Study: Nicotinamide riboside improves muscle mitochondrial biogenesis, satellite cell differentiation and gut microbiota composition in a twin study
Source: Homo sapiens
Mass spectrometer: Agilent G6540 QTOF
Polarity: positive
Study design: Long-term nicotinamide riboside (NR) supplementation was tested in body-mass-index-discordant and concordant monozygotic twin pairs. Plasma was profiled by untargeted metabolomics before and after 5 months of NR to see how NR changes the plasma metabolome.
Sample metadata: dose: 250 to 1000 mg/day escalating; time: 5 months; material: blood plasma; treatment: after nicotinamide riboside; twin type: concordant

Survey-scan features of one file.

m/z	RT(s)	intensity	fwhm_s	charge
86.060	351	1.2e3	2	-
435.322	351	7.5e2	23	-
211.105	351	6.9e2	5	-
453.401	351	6.2e2	4	-
428.389	351	5.7e2	3	-
89.059	351	4.7e2	18	-
336.319	351	4.2e2	3	-
123.055	351	3.9e2	18	-
537.534	352	1.0e3	3	-
377.328	352	6.6e2	8	-
244.189	352	6.3e2	7	-
229.197	352	4.1e2	11	-
157.170	353	1.5e3	19	-
198.087	354	1.4e3	2	-
213.125	354	7.7e2	3	-
208.133	354	5.9e2	7	-
173.030	354	1.8e3	2	-
288.290	354	1.5e3	6	-
151.047	354	1.3e3	2	-
76.039	354	8.4e2	4	-
791.512	354	6.1e2	3	-
222.112	354	5.5e2	5	-
538.535	354	4.9e2	6	-
213.198	354	4.7e2	6	-
101.034	355	5.6e2	4	-
644.495	355	4.9e2	14	-
247.093	356	1.2e3	2	-
137.071	356	4.5e2	16	-
391.339	356	4.5e2	7	-
146.082	357	1.2e3	4	-
664.457	357	7.2e2	22	-
114.090	357	4.6e2	9	-
496.417	357	8.8e2	7	-
336.325	357	7.0e2	4	-
261.144	357	6.6e2	2	-
266.222	357	5.7e2	22	-
282.280	357	5.1e2	12	-
158.156	357	5.0e2	6	-
203.063	357	4.9e2	21	-
223.217	357	3.9e2	10	-
105.954	358	1.4e3	29	-
600.469	358	7.0e2	33	-
90.935	358	5.3e2	4	-
171.077	359	1.2e3	14	-
196.126	359	7.1e2	7	-
162.076	359	5.0e2	6	-
428.382	359	4.7e2	15	-
572.234	359	3.9e2	5	-
171.148	359	3.8e2	8	-
164.029	359	1.8e3	4	-
56.049	359	1.3e3	4	-
173.092	359	6.8e2	3	-
225.129	359	5.1e2	4	-
229.200	359	5.0e2	7	-
416.146	359	4.9e2	6	-
310.310	360	1.7e3	38	-
276.195	360	7.5e2	4	-
114.055	360	6.2e2	16	-
158.154	360	5.7e2	15	-
169.096	360	3.9e2	7	-
212.146	360	1.1e3	13	-
176.103	360	9.6e2	5	-
195.186	361	4.8e2	18	-
351.328	361	3.9e2	14	-
187.108	362	1.3e3	4	-
197.090	362	1.1e3	4	-
377.326	362	6.3e2	10	-
708.506	362	5.0e2	21	-
325.200	362	4.2e2	8	-
316.319	362	3.9e2	12	-
237.169	362	6.2e2	4	-
226.185	362	5.2e2	5	-
272.234	362	4.2e2	7	-
453.403	362	4.0e2	4	-
244.192	363	9.8e2	30	-
184.072	363	5.8e2	12	-
223.990	363	5.3e2	6	-
281.196	363	5.1e2	8	-
156.113	363	4.8e2	7	-
168.123	363	1.3e3	32	-
384.347	363	9.5e2	26	1
187.057	363	5.6e2	10	-
428.335	363	5.4e2	13	-
679.509	363	4.3e2	8	-
276.194	365	5.8e2	6	-
196.129	365	5.7e2	6	-
116.070	365	8.9e2	2	-
513.418	365	4.8e2	21	-
165.111	365	4.2e2	10	-
312.361	365	3.8e2	17	-
556.441	366	8.9e2	29	1
237.172	366	5.9e2	3	-
216.970	366	5.1e2	9	-
149.022	366	4.0e2	10	-
217.118	367	1.2e3	2	-
203.112	367	7.9e2	8	-
413.266	367	6.5e2	15	-
416.148	367	5.1e2	6	-
152.117	367	4.9e2	26	-
316.323	367	4.8e2	3	-
105.043	367	4.8e2	16	-
367.151	367	1.0e3	3	-
103.049	367	6.6e2	9	-
289.293	367	4.1e2	6	-
188.090	367	4.0e2	4	-
571.461	368	5.4e2	28	-
208.135	368	5.2e2	7	-
364.341	368	8.5e2	34	-
125.986	368	6.2e2	8	-
308.293	369	8.7e2	13	-
416.144	369	3.9e2	7	-
199.133	370	7.7e2	9	-
195.185	370	6.6e2	6	-
167.012	370	4.5e2	28	-
408.368	370	1.4e3	48	-
237.167	370	6.7e2	3	-
139.050	370	6.4e2	21	-
152.038	370	6.0e2	3	-
317.059	370	4.5e2	10	-
309.296	371	4.6e2	4	-
182.961	371	4.4e2	6	-
309.228	371	4.2e2	6	-
213.146	371	4.0e2	5	-
157.133	371	3.8e2	19	-
584.472	372	5.8e2	32	-
115.085	372	4.6e2	9	-
469.394	372	4.4e2	20	-
227.174	373	7.8e2	10	-
538.537	373	5.2e2	31	-
133.075	373	3.8e2	9	-
392.287	373	8.3e2	5	-
237.171	373	6.8e2	5	-
145.985	373	5.8e2	8	-
129.101	374	8.4e2	12	-
556.441	374	8.1e2	9	1
90.976	374	3.9e2	4	-
162.077	374	9.3e2	4	-
363.309	374	5.3e2	10	-
702.534	374	3.9e2	9	-
223.987	375	7.3e2	7	-
311.315	375	4.4e2	4	-
383.397	376	9.2e2	20	-
132.077	376	5.0e2	9	-
149.024	376	4.8e2	5	-
425.366	376	4.5e2	13	-
679.510	376	4.3e2	9	-
200.164	376	3.7e2	4	-
350.325	376	1.2e3	95	-
90.935	377	5.6e2	9	-
210.159	377	5.3e2	7	-
165.111	377	3.9e2	6	-
239.149	378	7.5e2	15	-
409.372	378	5.6e2	9	-
322.286	378	5.2e2	12	-
174.124	378	4.0e2	6	-
331.092	378	1.5e3	4	-
452.394	378	1.3e3	84	-
359.092	378	1.2e3	4	-
537.099	378	6.8e2	3	-
527.437	378	5.6e2	12	-
59.059	378	4.4e2	4	-
527.142	378	3.9e2	4	-
478.037	379	2.2e3	4	-
159.149	379	2.2e3	4	-
477.161	379	2.1e3	3	-
151.048	379	1.6e3	3	-
152.032	379	1.6e3	3	-
510.115	379	1.4e3	2	-
492.127	379	1.4e3	2	-
369.047	379	1.2e3	4	-
129.066	379	1.1e3	4	-
488.131	379	1.1e3	2	-
514.109	379	1.0e3	3	-
540.235	379	9.0e2	4	-
264.121	379	8.0e2	3	-
578.100	379	7.6e2	3	-
810.529	379	7.1e2	4	-
155.082	379	4.9e2	13	-
392.115	379	4.4e2	4	-
347.065	379	2.0e3	4	-
184.144	379	1.7e3	11	-
416.147	379	1.0e3	6	-
150.113	379	8.3e2	24	-
499.143	379	8.2e2	3	-
196.145	379	7.4e2	4	-
226.158	379	6.7e2	6	-
322.283	379	4.8e2	4	-
381.079	379	4.8e2	4	-
353.075	379	4.5e2	4	-
494.011	379	4.5e2	4	-
498.397	379	4.2e2	9	-
646.087	379	4.0e2	3	-
295.212	379	3.9e2	12	-
336.318	380	6.2e2	4	-
546.021	380	4.9e2	2	-
643.268	380	4.8e2	4	-
311.311	380	4.5e2	6	-
145.075	380	4.2e2	6	-
309.986	381	6.0e2	7	-
496.420	381	1.1e3	45	-
